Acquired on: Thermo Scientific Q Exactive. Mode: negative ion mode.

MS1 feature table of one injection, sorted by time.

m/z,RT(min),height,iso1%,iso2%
359.136,2.64,1.6e6,-,-
169.051,2.64,1.6e6,-,-
488.247,2.64,1.6e6,-,-
281.103,2.64,1.4e6,-,-
129.092,2.64,1.3e6,-,-
371.135,2.64,1.3e6,-,-
295.155,2.64,9.1e5,-,-
149.061,2.64,8.4e5,-,-
209.118,2.64,8.1e5,-,-
113.024,2.64,7.3e5,-,-
199.170,2.64,7.0e5,-,-
265.108,2.64,6.6e5,-,-
545.261,2.64,6.2e5,-,-
290.133,2.64,5.6e5,-,-
405.249,2.64,5.4e5,-,-
383.172,2.65,1.5e6,-,-
135.045,2.65,1.1e6,-,-
131.071,2.65,7.1e5,-,-
493.266,2.65,5.9e5,-,-
233.103,2.65,1.0e6,-,-
373.046,2.65,6.9e5,-,-
111.045,2.66,1.6e6,-,-
151.076,2.66,1.4e6,-,-
153.056,2.66,1.1e6,-,-
95.050,2.66,8.5e5,-,-
478.226,2.66,8.1e5,-,-
362.191,2.66,7.7e5,-,-
211.061,2.66,6.5e5,-,-
273.171,2.66,5.8e5,-,-
345.228,2.66,1.5e6,-,-
477.271,2.66,1.2e6,-,-
501.235,2.66,9.8e5,-,-
157.087,2.66,6.0e5,-,-
300.117,2.66,5.5e5,-,-
417.647,2.66,4.4e5,-,-
363.167,2.67,1.7e6,-,-
183.066,2.67,1.5e6,-,-
215.165,2.67,1.3e6,-,-
429.177,2.67,1.2e6,-,-
244.127,2.67,8.4e5,-,-
302.169,2.67,7.9e5,-,-
125.097,2.67,7.7e5,-,-
109.066,2.67,7.0e5,-,-
492.362,2.67,6.7e5,-,-
420.232,2.67,6.3e5,-,-
344.143,2.67,5.6e5,-,-
194.906,2.67,5.6e5,-,-
342.164,2.67,4.0e5,-,-
399.166,2.67,1.3e6,-,-
199.061,2.67,1.2e6,-,-
195.066,2.67,1.2e6,-,-
419.194,2.67,1.2e6,-,-
489.270,2.67,1.2e6,-,-
185.046,2.67,1.1e6,-,-
361.224,2.67,9.6e5,-,-
333.193,2.67,7.8e5,-,-
395.245,2.67,7.7e5,-,-
217.108,2.67,6.5e5,-,-
203.056,2.67,5.4e5,-,-
143.035,2.67,5.1e5,-,-
431.264,2.67,4.4e5,-,-
349.151,2.68,1.4e6,-,-
391.162,2.68,1.3e6,-,-
461.276,2.68,8.9e5,-,-
183.103,2.68,8.5e5,-,-
235.098,2.68,8.5e5,-,-
347.135,2.68,8.4e5,-,-
101.061,2.68,7.8e5,-,-
141.056,2.68,7.4e5,-,-
475.292,2.68,5.3e5,-,-
378.141,2.68,4.7e5,-,-
445.173,2.68,4.6e5,-,-
491.359,2.68,1.7e6,-,-
461.251,2.68,1.7e6,67,-
473.275,2.68,1.3e6,-,-
417.251,2.68,1.1e6,-,-
503.251,2.68,9.5e5,-,-
403.161,2.68,8.6e5,-,-
405.287,2.68,8.5e5,-,-
401.146,2.68,7.8e5,-,-
97.029,2.68,7.1e5,-,-
476.259,2.68,6.8e5,-,-
173.082,2.68,6.8e5,-,-
923.505,2.68,6.6e5,-,-
111.082,2.68,5.6e5,-,-
304.149,2.68,5.3e5,-,-
339.200,2.68,5.3e5,-,-
858.521,2.68,4.9e5,-,-
461.311,2.68,4.6e5,-,-
303.182,2.69,1.7e6,-,-
139.076,2.69,1.7e6,-,-
347.208,2.69,1.6e6,-,-
479.374,2.69,1.3e6,38,-
167.071,2.69,1.2e6,-,-
389.147,2.69,1.1e6,-,-
359.245,2.69,9.7e5,-,-
123.082,2.69,7.9e5,-,-
449.204,2.69,6.3e5,-,-
87.045,2.69,5.2e5,-,-
499.219,2.69,5.0e5,-,-
